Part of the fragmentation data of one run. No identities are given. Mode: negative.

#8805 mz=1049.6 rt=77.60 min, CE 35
strong (>30%): 1003.1
medium (5-30%): 957.3 710.1 668.1
weak (<5%): 1001.3 981.2 980.5 506.8

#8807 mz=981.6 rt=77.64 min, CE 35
strong (>30%): 935.0
medium (5-30%): 657.0

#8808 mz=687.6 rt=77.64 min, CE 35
strong (>30%): 641.5
medium (5-30%): 642.6

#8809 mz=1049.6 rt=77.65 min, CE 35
strong (>30%): 1003.2
medium (5-30%): 1002.6 710.0 668.2
weak (<5%): 981.1 727.8

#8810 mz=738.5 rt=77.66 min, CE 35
strong (>30%): 279.1
medium (5-30%): 476.1 280.2

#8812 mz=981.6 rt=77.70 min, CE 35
strong (>30%): 935.1
medium (5-30%): 657.0

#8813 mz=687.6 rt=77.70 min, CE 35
strong (>30%): 641.6
medium (5-30%): 642.5

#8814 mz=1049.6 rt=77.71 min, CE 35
strong (>30%): 1003.1
medium (5-30%): 981.1 710.2 668.1
weak (<5%): 935.3 711.0

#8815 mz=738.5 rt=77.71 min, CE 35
strong (>30%): 279.1
medium (5-30%): 476.3 280.3
weak (<5%): 477.4

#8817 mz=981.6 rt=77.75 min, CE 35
strong (>30%): 935.1
medium (5-30%): 657.0

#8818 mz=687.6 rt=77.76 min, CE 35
strong (>30%): 641.5
medium (5-30%): 642.7

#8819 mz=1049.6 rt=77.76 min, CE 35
strong (>30%): 1003.1
medium (5-30%): 709.9
weak (<5%): 981.3 935.2 668.2

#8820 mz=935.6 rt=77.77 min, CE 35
strong (>30%): 675.1 657.0 379.0
medium (5-30%): 713.5 712.3 658.2 397.1 277.2

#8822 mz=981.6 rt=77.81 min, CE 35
strong (>30%): 935.0
medium (5-30%): 657.0

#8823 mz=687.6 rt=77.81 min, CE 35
strong (>30%): 641.5
medium (5-30%): 642.7

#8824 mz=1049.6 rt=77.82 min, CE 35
strong (>30%): 1003.3
medium (5-30%): 1002.6 957.1 710.1
weak (<5%): 980.3 668.1

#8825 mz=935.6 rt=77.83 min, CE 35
strong (>30%): 675.1 656.9 379.1
medium (5-30%): 713.6 712.5 658.1 397.1 277.2
weak (<5%): 565.2 415.2

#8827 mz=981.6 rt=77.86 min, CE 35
strong (>30%): 935.0
medium (5-30%): 657.1

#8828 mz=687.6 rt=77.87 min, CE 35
strong (>30%): 641.5
medium (5-30%): 642.5

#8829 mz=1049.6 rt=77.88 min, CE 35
strong (>30%): 1003.0
medium (5-30%): 710.0 668.0

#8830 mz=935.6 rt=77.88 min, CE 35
strong (>30%): 675.0 657.0 378.9
medium (5-30%): 713.3 712.4 397.1 277.3
weak (<5%): 714.2 657.8 415.0

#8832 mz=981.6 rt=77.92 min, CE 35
strong (>30%): 935.1
medium (5-30%): 657.1

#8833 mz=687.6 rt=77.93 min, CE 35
strong (>30%): 641.5
medium (5-30%): 642.6

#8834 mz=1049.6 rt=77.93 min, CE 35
strong (>30%): 1003.2
medium (5-30%): 1002.5 710.1 668.2
weak (<5%): 957.2

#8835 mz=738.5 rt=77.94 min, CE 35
strong (>30%): 279.2
medium (5-30%): 476.2 280.3

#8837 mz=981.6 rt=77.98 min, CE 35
strong (>30%): 935.1
medium (5-30%): 657.1

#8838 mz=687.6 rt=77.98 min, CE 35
strong (>30%): 641.5
medium (5-30%): 642.5

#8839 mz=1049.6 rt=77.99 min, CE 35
strong (>30%): 1003.1
medium (5-30%): 1002.5 710.1 668.0
weak (<5%): 981.0 957.4 727.9 711.2

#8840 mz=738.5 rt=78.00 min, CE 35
strong (>30%): 279.2
medium (5-30%): 476.3 280.2

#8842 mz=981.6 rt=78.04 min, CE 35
strong (>30%): 935.0
medium (5-30%): 657.1

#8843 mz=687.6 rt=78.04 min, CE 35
strong (>30%): 641.5
medium (5-30%): 642.6

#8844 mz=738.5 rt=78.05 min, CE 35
strong (>30%): 279.2
medium (5-30%): 476.2 280.3

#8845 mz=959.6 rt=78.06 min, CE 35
strong (>30%): 913.1
weak (<5%): 657.0 635.2

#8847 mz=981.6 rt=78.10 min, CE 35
strong (>30%): 935.1
medium (5-30%): 657.1

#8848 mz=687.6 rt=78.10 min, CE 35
strong (>30%): 641.5
medium (5-30%): 642.6

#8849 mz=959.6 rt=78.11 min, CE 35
strong (>30%): 913.1

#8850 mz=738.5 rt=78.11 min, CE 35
strong (>30%): 279.2
medium (5-30%): 476.2 280.3
weak (<5%): 477.2

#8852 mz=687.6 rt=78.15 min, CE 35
strong (>30%): 641.5
medium (5-30%): 642.6

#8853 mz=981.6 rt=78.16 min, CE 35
strong (>30%): 935.1
medium (5-30%): 657.0

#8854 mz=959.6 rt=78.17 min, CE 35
strong (>30%): 913.1
weak (<5%): 657.1
